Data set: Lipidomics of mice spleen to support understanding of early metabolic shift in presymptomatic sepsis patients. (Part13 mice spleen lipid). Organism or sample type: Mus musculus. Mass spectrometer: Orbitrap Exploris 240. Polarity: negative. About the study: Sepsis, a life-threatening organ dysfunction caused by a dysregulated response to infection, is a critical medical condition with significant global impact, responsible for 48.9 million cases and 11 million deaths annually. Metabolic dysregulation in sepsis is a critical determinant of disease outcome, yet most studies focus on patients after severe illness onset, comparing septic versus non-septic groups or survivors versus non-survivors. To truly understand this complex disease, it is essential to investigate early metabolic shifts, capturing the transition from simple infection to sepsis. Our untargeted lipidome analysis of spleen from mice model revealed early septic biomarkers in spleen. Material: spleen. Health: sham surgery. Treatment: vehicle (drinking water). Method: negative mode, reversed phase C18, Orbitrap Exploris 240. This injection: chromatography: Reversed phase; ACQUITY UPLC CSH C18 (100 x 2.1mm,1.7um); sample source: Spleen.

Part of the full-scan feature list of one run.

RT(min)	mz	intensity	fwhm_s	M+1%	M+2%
4.79	201.071	3.8e5	5	-	-
4.79	887.112	3.0e5	6	-	-
4.80	440.888	4.4e5	6	-	-
4.80	890.092	3.2e5	7	-	-
4.80	848.161	2.3e5	5	-	-
4.81	945.067	3.0e5	5	-	-
4.82	918.032	6.4e5	11	73	-
4.82	907.059	5.3e5	12	-	-
4.82	845.165	2.2e5	5	-	-
4.82	916.190	2.0e5	3	-	-
4.82	508.876	1.7e5	75	-	-
4.84	905.062	4.2e5	12	78	-
4.84	880.060	3.1e5	9	-	-
4.84	915.090	1.8e5	5	-	-
4.85	922.028	6.2e5	15	-	-
4.85	921.030	5.7e5	13	-	-
4.85	891.091	3.4e5	3	-	-
4.85	908.059	2.5e5	6	-	-
4.85	225.897	2.2e5	26	-	-
4.85	960.072	2.0e5	4	73	-
4.85	970.102	1.9e5	3	-	-
4.85	231.932	1.6e5	3	-	-
4.87	695.129	2.9e5	5	-	-
4.87	696.131	2.1e5	5	54	-
4.87	704.026	1.9e5	4	42	69
4.87	893.152	1.8e5	5	85	94
4.92	974.019	2.8e5	5	86	-
4.92	977.017	2.1e5	5	-	-
4.93	934.066	6.7e5	5	67	59
4.93	938.089	5.4e5	6	75	87
4.93	930.063	3.8e5	5	67	52
4.93	965.990	3.1e5	6	66	56
4.93	653.087	2.7e5	5	59	-
4.93	787.146	2.0e5	5	-	-
4.94	779.115	1.4e6	5	62	88
4.94	857.131	1.2e6	5	70	54
4.94	806.134	6.7e5	5	65	64
4.94	871.007	3.9e5	7	63	47
4.94	869.008	3.4e5	6	82	-
4.94	963.990	2.8e5	5	64	-
4.94	581.049	2.5e5	5	-	-
4.94	717.104	2.2e5	5	-	-
4.94	919.165	2.1e5	7	82	53
4.94	879.037	2.1e5	7	-	-
4.94	582.048	1.9e5	4	51	-
4.94	788.146	1.8e5	5	-	-
4.94	881.036	1.6e5	5	-	-
4.95	905.978	1.3e6	5	72	67
4.95	845.533	1.0e6	5	51	16
4.95	903.980	9.3e5	5	71	-
4.95	877.113	7.7e5	5	74	85
4.95	699.095	5.3e5	5	54	50
4.95	976.019	2.6e5	5	-	-
4.95	948.118	2.1e5	5	94	99
4.96	818.066	2.7e5	6	57	77
4.96	799.140	2.4e5	9	75	62
4.96	939.012	2.3e5	5	-	-
4.96	912.016	2.3e5	6	86	-
4.96	937.013	2.0e5	5	84	-
4.96	808.036	1.7e5	8	56	108
5.02	920.030	2.4e5	7	-	-
5.03	566.442	2.6e5	5	34	-
5.04	848.058	2.3e5	8	65	80
5.05	858.087	1.7e5	9	80	58
5.07	207.837	4.1e5	22	-	-
5.09	893.155	1.9e5	7	75	-
5.10	929.968	2.0e5	5	58	47
5.10	927.971	1.7e5	4	82	-
5.13	803.105	4.5e5	5	70	60
5.13	849.111	2.9e5	5	68	55
5.13	917.097	2.2e5	5	71	69
5.13	299.002	2.1e5	26	-	-
5.13	818.158	1.9e5	7	-	-
5.13	895.153	1.7e5	5	-	-
5.14	953.121	5.2e5	5	88	78
5.14	817.157	2.2e5	6	-	-
5.14	588.467	2.2e5	5	38	-
5.14	1000.130	2.0e5	5	100	54
5.14	1068.115	1.9e5	5	68	50
5.14	819.156	1.8e5	5	-	-
5.14	217.866	1.7e5	18	-	-
5.15	745.112	3.1e5	6	-	-
5.15	769.146	2.9e5	5	73	48
5.15	745.502	2.8e5	6	43	-
5.15	653.181	2.0e5	5	59	41
5.15	767.173	2.0e5	5	54	-
5.15	999.130	1.8e5	5	-	-
5.16	563.129	1.5e6	5	56	36
5.16	764.036	5.7e5	7	59	76
5.16	623.168	2.0e5	5	-	-
5.16	689.156	1.8e5	5	58	89
5.17	708.021	1.1e6	7	41	19
5.17	667.135	9.4e5	7	52	39
5.17	728.108	8.8e5	6	55	71
5.17	718.047	7.6e5	7	32	10
5.17	738.135	5.8e5	5	-	-
5.17	739.136	4.7e5	5	57	21
5.17	695.995	4.4e5	7	47	46
5.17	788.073	3.7e5	5	62	80
5.17	914.009	3.7e5	5	69	-
5.17	693.997	3.4e5	7	52	-
5.17	461.116	3.1e5	6	45	-
5.17	774.066	3.0e5	5	63	46
5.17	712.058	2.6e5	6	63	-
5.17	662.083	2.5e5	5	67	37
5.17	926.044	2.3e5	7	67	-
5.17	798.101	2.0e5	5	55	38
5.17	863.505	1.8e5	5	46	-
5.17	696.093	1.6e5	5	-	-
5.17	624.169	1.6e5	5	63	-
5.18	671.099	1.1e6	5	54	46
5.18	859.132	2.9e5	7	54	27
5.18	793.136	2.7e5	4	-	-
5.18	579.161	2.4e5	5	52	31
5.18	747.114	2.1e5	7	41	-
5.18	709.181	2.1e5	7	-	-
5.18	924.044	2.1e5	5	-	-
5.18	720.078	1.9e5	7	61	-
5.19	916.006	4.2e5	5	57	47
5.19	754.008	3.0e5	7	48	99
5.19	906.113	2.9e5	6	-	-
5.19	907.115	2.8e5	5	49	23
5.19	881.518	2.6e5	5	51	24
5.19	746.114	2.4e5	6	-	-
5.19	996.095	2.0e5	5	91	98
5.19	702.030	1.7e5	8	65	-
5.20	769.502	3.1e5	6	47	-
5.21	215.868	2.9e5	20	-	-
5.21	255.822	2.0e5	19	-	-
5.22	257.819	2.0e5	18	-	-
5.24	209.834	1.6e5	22	-	-
5.25	205.840	4.0e5	20	-	-
5.25	774.038	1.9e5	4	-	-
5.26	840.008	6.6e5	4	60	46
5.26	838.011	5.7e5	5	74	-
5.26	755.114	4.4e5	5	-	-
5.26	829.115	4.0e5	5	55	-
5.26	829.979	2.6e5	5	61	69
5.26	827.981	2.0e5	2	-	-
5.27	756.115	3.6e5	4	-	-
5.27	848.040	2.6e5	4	47	66
5.27	776.037	2.3e5	3	41	-
5.28	891.008	3.8e5	5	-	-
5.28	905.977	2.0e5	7	-	-
5.29	893.008	4.0e5	6	-	-
5.29	201.071	2.6e5	5	-	-
5.29	895.010	2.3e5	3	-	-
5.29	227.494	2.0e5	6	-	-
5.29	843.025	1.6e5	5	-	-
5.30	833.034	9.7e5	5	57	57
5.30	876.037	5.0e5	7	68	-
5.30	817.141	4.5e5	5	43	-
5.30	744.051	4.5e5	7	70	-
5.30	866.007	3.6e5	5	81	-
5.30	810.036	2.3e5	26	-	-
5.30	938.042	2.1e5	7	89	87
5.30	824.545	1.7e5	5	-	-
5.31	203.087	1.3e6	5	-	-
5.31	802.121	8.2e5	6	79	55
5.31	653.087	7.9e5	5	52	40
5.31	203.074	6.6e5	5	-	-
5.31	815.141	5.5e5	7	-	-
5.31	816.142	4.8e5	7	-	-
5.31	901.039	3.7e5	6	60	50
5.31	904.114	3.5e5	5	-	-
5.31	903.116	3.5e5	7	-	-
5.31	892.009	3.0e5	5	-	-
5.31	928.014	3.0e5	7	92	108
5.31	780.069	2.5e5	5	-	-
5.31	632.493	2.3e5	6	-	-
5.31	903.980	2.1e5	6	-	-
5.31	800.142	1.7e5	11	-	-
5.32	831.112	7.2e5	7	78	-
5.32	813.126	3.3e5	5	57	-
5.32	878.977	2.0e5	5	-	-
5.32	818.066	2.0e5	16	-	-
5.33	839.505	4.6e5	5	50	-
5.33	808.036	2.4e5	9	-	-
5.33	828.154	2.2e5	5	61	-
5.33	365.884	1.8e5	10	-	-
5.34	745.550	8.4e5	6	41	-
5.34	901.475	2.9e5	6	-	-
5.37	729.178	3.4e5	10	57	-
5.37	884.055	2.9e5	7	-	-
5.37	492.108	1.9e5	5	-	-
5.38	848.546	1.7e5	13	-	-
5.39	806.497	8.1e5	7	53	-
5.39	898.559	5.7e5	6	58	17
5.39	924.056	2.0e5	9	76	-
5.39	934.082	1.8e5	5	86	61
5.39	949.161	1.7e5	6	87	78
5.40	926.055	2.3e5	6	66	35
5.41	830.104	1.6e5	7	-	-
5.42	1007.148	1.0e6	7	88	83
5.42	842.127	7.5e5	6	65	42
5.42	929.132	7.3e5	5	74	81
5.42	882.079	1.6e5	5	-	-
5.43	803.105	1.1e6	5	77	63
5.43	956.151	6.7e5	6	88	79
5.43	1028.048	6.6e5	6	96	109
5.43	1011.126	4.5e5	6	53	30
5.43	785.180	3.8e5	6	76	63
5.43	874.050	2.7e5	6	56	-
5.43	1038.077	2.3e5	7	77	75
5.43	872.053	2.1e5	7	71	-
5.43	877.146	2.1e5	5	49	-
5.43	297.047	1.9e5	5	-	-
5.44	812.041	1.2e6	6	62	-
5.44	1020.018	5.4e5	6	70	64
5.44	1019.020	4.2e5	5	-	-
5.44	1018.020	4.0e5	6	-	-
5.44	741.212	3.1e5	4	48	-
5.44	820.070	2.9e5	14	44	-
5.44	1438.302	2.7e5	5	119	-
5.44	846.155	2.5e5	6	57	54
5.44	845.076	2.4e5	6	54	87
5.44	827.227	2.0e5	6	67	47
5.44	939.160	1.8e5	5	77	85
5.44	837.044	1.7e5	5	40	43
5.44	857.181	1.7e5	5	65	41
5.48	882.050	1.8e5	4	59	-
5.49	884.051	2.4e5	8	-	-
5.54	789.144	5.3e5	6	-	-
5.54	832.513	3.2e5	8	55	14
5.54	953.123	2.5e5	7	-	-
5.54	925.505	2.2e5	6	64	-
5.54	955.120	2.0e5	6	-	-
5.55	790.144	4.3e5	6	81	42
5.55	876.038	3.3e5	6	70	-
5.55	203.087	3.0e5	7	-	-
5.55	831.112	2.5e5	6	-	-
5.55	928.014	2.5e5	5	83	-
5.56	806.135	1.4e6	5	71	59
5.56	202.079	1.0e6	7	13	-
5.56	893.085	3.0e5	7	-	-
5.56	930.013	2.8e5	5	67	48
5.56	903.114	2.2e5	6	81	-
5.56	902.038	2.1e5	5	-	-
5.56	891.009	2.0e5	5	78	103
5.56	671.099	1.9e5	5	50	37
5.56	811.128	1.8e5	5	65	50
5.56	938.045	1.7e5	5	83	78
5.57	798.530	4.3e5	7	46	20
5.57	894.084	4.1e5	10	62	-
5.57	835.033	3.3e5	5	54	32
5.57	815.138	3.1e5	5	79	62
5.57	833.036	2.9e5	5	83	-
5.57	832.113	2.5e5	3	-	-
5.57	901.038	2.2e5	6	-	-
5.57	902.114	2.0e5	7	-	-
5.57	903.037	2.0e5	5	40	-
5.57	802.121	1.9e5	5	-	-
5.57	886.054	1.9e5	20	-	-
5.57	866.008	1.8e5	6	75	-
5.58	797.533	2.4e5	6	-	-
5.61	215.868	3.1e5	46	-	-
5.62	896.085	1.6e5	15	56	36
5.64	255.822	2.1e5	45	-	-
5.64	884.055	1.9e5	20	-	-
5.66	219.845	6.9e5	46	-	-
5.67	1020.018	7.1e5	8	69	54
5.67	1018.020	5.0e5	9	93	-
5.68	1028.049	1.5e6	6	83	108
5.68	1009.128	1.4e6	7	85	71
5.68	1007.148	9.8e5	7	95	-
5.68	1038.077	7.1e5	5	84	72
5.68	956.153	5.8e5	7	82	88
5.68	931.130	4.7e5	7	55	-
5.68	929.132	3.9e5	8	82	-
5.68	341.049	2.8e5	48	-	-
5.68	849.111	2.4e5	6	71	45
5.68	1055.129	1.8e5	5	79	72
5.68	1066.024	1.8e5	5	67	53
5.69	261.892	2.0e5	39	-	-
5.70	951.521	1.9e5	7	63	-
5.72	874.560	9.2e5	12	54	-
5.72	221.842	5.2e5	39	-	-
5.72	299.002	2.3e5	45	-	-
5.72	263.889	1.6e5	39	-	-
5.73	833.518	3.1e5	6	45	12
5.73	257.819	2.0e5	46	-	-
5.74	502.137	1.9e5	37	-	-
5.75	743.139	1.4e6	5	76	-
5.75	782.497	1.3e6	7	45	11
5.75	789.144	5.9e5	5	65	53
5.75	779.115	3.4e5	5	58	79
5.75	870.001	3.3e5	7	59	48
5.75	810.507	3.2e5	7	54	17
5.75	797.533	2.9e5	7	-	-
5.75	868.003	2.9e5	7	80	-
5.75	881.030	2.5e5	6	48	-
5.75	760.491	1.9e5	6	49	25
5.76	829.115	1.4e6	6	67	56
5.76	824.544	9.7e5	9	54	18
5.76	848.039	8.3e5	6	68	76
5.76	857.131	7.1e5	6	77	-
5.76	860.112	3.5e5	7	75	55
5.76	821.533	3.2e5	7	58	19
5.77	840.009	9.6e5	7	59	49
5.77	863.162	9.5e5	5	79	64
5.77	838.011	8.7e5	6	64	-
5.77	774.529	6.0e5	8	49	14
5.77	818.158	4.4e5	5	79	38
5.77	747.117	2.8e5	5	50	23
5.77	919.074	2.5e5	5	87	64
5.77	937.998	2.4e5	5	84	98
5.77	727.107	2.3e5	5	64	53
5.77	858.069	2.2e5	5	48	32
5.77	881.153	1.8e5	4	70	38
5.77	827.982	1.8e5	6	60	-
5.77	917.097	1.6e5	5	87	-
5.78	817.157	5.1e5	5	-	-
5.78	952.051	4.4e5	5	78	98
5.78	944.019	3.8e5	6	65	61
5.78	746.120	3.5e5	3	-	-
5.78	979.130	3.2e5	5	82	68
5.78	853.135	2.3e5	5	69	92
5.78	880.152	1.8e5	5	-	-
5.78	655.067	1.8e5	5	57	52
5.78	988.030	1.6e5	5	76	97
5.79	942.024	2.5e5	6	92	-
5.79	829.980	2.1e5	7	61	73
5.79	217.866	2.0e5	45	-	-
5.81	952.139	1.9e5	8	-	-
5.84	1038.077	8.1e5	7	96	88
5.84	935.125	2.4e5	8	56	39
5.84	1055.131	1.9e5	5	63	45
5.85	1018.020	1.2e6	6	85	-
5.85	929.132	8.1e5	7	85	102
5.85	849.111	3.3e5	6	74	69
5.85	965.157	1.8e5	6	67	73
5.85	983.051	1.8e5	6	89	95
5.85	1066.025	1.6e5	6	68	52
5.86	956.151	8.2e5	7	85	80
5.86	733.550	5.1e5	7	42	9
5.86	877.146	1.7e5	7	53	35
5.87	770.013	6.1e5	5	53	56
5.89	788.073	1.0e6	6	63	89
5.89	768.016	4.5e5	6	66	-
5.89	798.101	3.0e5	5	51	39
5.89	741.154	1.9e5	5	48	-
5.90	808.513	5.0e5	12	-	-
5.91	859.533	3.6e5	7	54	18
5.93	809.516	2.4e5	12	-	-
5.95	758.497	4.9e5	7	41	-
5.95	939.161	4.6e5	7	80	80
5.95	909.549	2.5e5	6	50	-
5.95	893.086	2.4e5	7	-	-
5.97	784.111	5.7e5	7	43	-
5.97	894.084	3.0e5	11	-	-
5.97	671.099	2.8e5	6	55	46
5.97	916.008	2.0e5	7	-	-
5.97	929.016	1.9e5	7	-	-
5.98	891.009	3.1e5	7	-	-
5.98	815.139	2.7e5	6	83	-
5.98	1487.286	2.3e5	4	133	-
5.99	800.544	1.3e6	12	48	15
5.99	831.112	4.1e5	7	74	76
5.99	905.978	4.0e5	6	62	59
5.99	802.122	3.8e5	7	-	-
5.99	893.007	3.4e5	6	61	45
5.99	876.040	3.1e5	6	76	-
5.99	873.565	2.5e5	6	-	-
5.99	906.113	2.1e5	7	54	33
5.99	901.038	2.0e5	6	76	60
5.99	903.115	1.8e5	8	87	110
5.99	914.009	1.8e5	7	87	-
6.00	888.061	1.1e6	7	87	64
6.00	892.011	3.5e5	6	-	-
6.00	866.008	3.2e5	6	81	-
6.00	930.014	2.6e5	5	-	-
6.00	928.015	2.1e5	7	-	-
6.00	833.035	2.1e5	6	62	96
6.00	903.980	2.0e5	6	91	-
6.00	948.019	1.7e5	7	-	-
6.00	835.107	1.6e5	5	40	-
6.00	828.154	1.6e5	5	52	-
6.01	884.023	2.6e5	6	-	-
6.04	955.122	4.0e5	15	-	-
6.04	303.939	1.6e5	5	-	-
6.05	256.955	4.6e5	47	-	-
6.05	493.242	2.7e5	7	33	-
6.05	1069.098	1.7e5	4	-	-
6.07	874.099	9.7e5	4	65	49
6.07	210.950	5.9e5	75	-	-
6.07	249.978	4.7e5	12	-	-
6.07	235.926	4.6e5	59	-	-
6.07	221.025	3.7e5	7	-	-
6.07	352.853	2.6e5	4	-	-
6.07	231.932	2.3e5	3	-	-
6.07	239.949	2.1e5	8	-	-
6.07	229.920	2.1e5	68	-	-
6.07	225.897	1.9e5	46	-	-
6.07	229.874	1.7e5	70	-	-
6.08	846.011	5.2e5	3	46	43
6.08	844.014	3.6e5	3	63	-
6.08	878.123	3.1e5	3	84	82
6.08	888.150	2.6e5	3	73	-
6.08	914.053	1.7e5	3	-	-
6.09	817.151	5.2e5	4	63	54
